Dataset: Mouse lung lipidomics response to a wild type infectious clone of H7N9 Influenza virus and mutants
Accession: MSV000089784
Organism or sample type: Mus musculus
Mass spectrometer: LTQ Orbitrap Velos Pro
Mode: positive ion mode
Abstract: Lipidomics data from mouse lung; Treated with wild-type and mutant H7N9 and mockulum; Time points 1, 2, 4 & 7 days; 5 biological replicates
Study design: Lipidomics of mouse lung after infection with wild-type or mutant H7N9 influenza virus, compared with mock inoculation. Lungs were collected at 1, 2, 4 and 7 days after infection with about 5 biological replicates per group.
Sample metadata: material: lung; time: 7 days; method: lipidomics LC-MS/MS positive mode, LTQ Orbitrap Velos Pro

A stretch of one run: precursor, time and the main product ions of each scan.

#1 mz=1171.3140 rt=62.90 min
[836.9524:22]
[837.7935:31]
[940.0767:26]
[1010.9541:28]
[1036.1478:24]
[1042.1714:27]
[1053.8850:23]
[1096.6346:23]
[1112.9659:45]
[1126.9344:100]
[1128.1505:30]
[1129.0927:37]
[1154.0673:49]
[1154.9249:25]

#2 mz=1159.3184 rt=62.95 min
[355.0373:29]
[356.0638:53]
[371.1217:88]
[372.2827:29]
[429.1889:39]
[445.1598:31]
[446.1246:33]
[835.7252:38]
[996.7753:100]
[1018.1689:35]
[1099.6747:50]
[1116.1406:33]
[1126.9075:31]
[1141.2354:94]

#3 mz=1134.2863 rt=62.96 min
[267.0015:41]
[340.9705:44]
[342.0073:41]
[355.0099:79]
[356.0798:65]
[357.1618:77]
[371.0923:69]
[372.1042:50]
[373.1550:88]
[431.1208:58]
[445.0546:47]
[446.0955:59]
[447.1086:100]
[1116.1090:35]

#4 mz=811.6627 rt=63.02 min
[183.9743:20]
[392.3176:3]
[393.3829:2]
[420.3361:1]
[475.4383:1]
[627.6289:3]
[628.7088:4]
[630.7466:2]
[670.6840:12]
[750.6748:4]
[751.6875:57]
[752.6456:100]
[753.6322:2]
[793.7139:5]

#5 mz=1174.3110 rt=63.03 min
[631.7139:52]
[727.6483:61]
[900.5964:56]
[929.8939:54]
[963.9727:54]
[1085.9628:69]
[1100.1436:60]
[1115.0077:96]
[1125.4913:77]
[1131.1843:62]
[1138.0708:58]
[1139.4525:59]
[1143.0557:86]
[1156.0736:100]

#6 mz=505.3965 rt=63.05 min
[281.0735:31]
[282.1012:17]
[283.0464:39]
[313.2997:10]
[417.1214:12]
[429.3588:8]
[445.4172:20]
[447.3983:9]
[459.5050:11]
[460.3556:26]
[469.4945:11]
[487.4478:100]
[488.3620:17]
[496.9859:8]

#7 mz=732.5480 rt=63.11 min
[184.0005:100]
[313.3057:2]
[341.3279:1]
[364.2448:15]
[365.2275:2]
[369.3285:5]
[392.2847:6]
[393.2654:3]
[394.2979:2]
[411.3813:2]
[420.3107:10]
[591.5900:13]
[714.5038:8]
[715.6327:3]

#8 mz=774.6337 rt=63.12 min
[183.9882:100]
[184.9900:2]
[385.2991:1]
[390.2252:5]
[632.7135:3]
[633.6315:61]
[634.5154:2]
[650.6227:4]
[714.5674:1]
[731.5283:11]
[755.7881:1]
[756.6615:9]

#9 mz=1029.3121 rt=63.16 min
[149.0441:3]
[163.0598:5]
[181.0699:2]
[207.0302:2]
[207.0674:3]
[223.0619:12]
[224.0626:3]
[225.0432:4]
[237.0777:100]
[238.0783:41]
[239.0743:24]
[240.0755:4]
[299.0610:2]
[311.0961:2]

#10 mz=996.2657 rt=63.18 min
[237.0142:100]
[266.9283:6]
[311.0576:18]
[341.0828:6]
[355.0583:12]
[371.0837:9]
[385.1104:6]
[429.0928:13]
[459.1010:6]
[503.1605:8]
[533.1674:6]
[607.2909:5]
[681.2052:7]
[977.8987:13]

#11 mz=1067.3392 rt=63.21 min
[334.3327:22]
[414.4606:29]
[450.3544:45]
[577.6616:74]
[635.6847:32]
[786.7546:40]
[835.9202:26]
[924.1324:70]
[982.1827:23]
[1008.1251:43]
[1025.1573:49]
[1032.6553:26]
[1051.1083:100]
[1052.1426:45]

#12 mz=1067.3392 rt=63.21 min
[346.3214:61]
[402.4050:38]
[575.8730:38]
[757.7548:54]
[765.4808:45]
[782.6820:37]
[921.6644:39]
[944.2252:38]
[955.7246:56]
[979.2351:37]
[1031.7596:77]
[1034.9028:46]
[1048.9980:91]
[1049.8505:100]
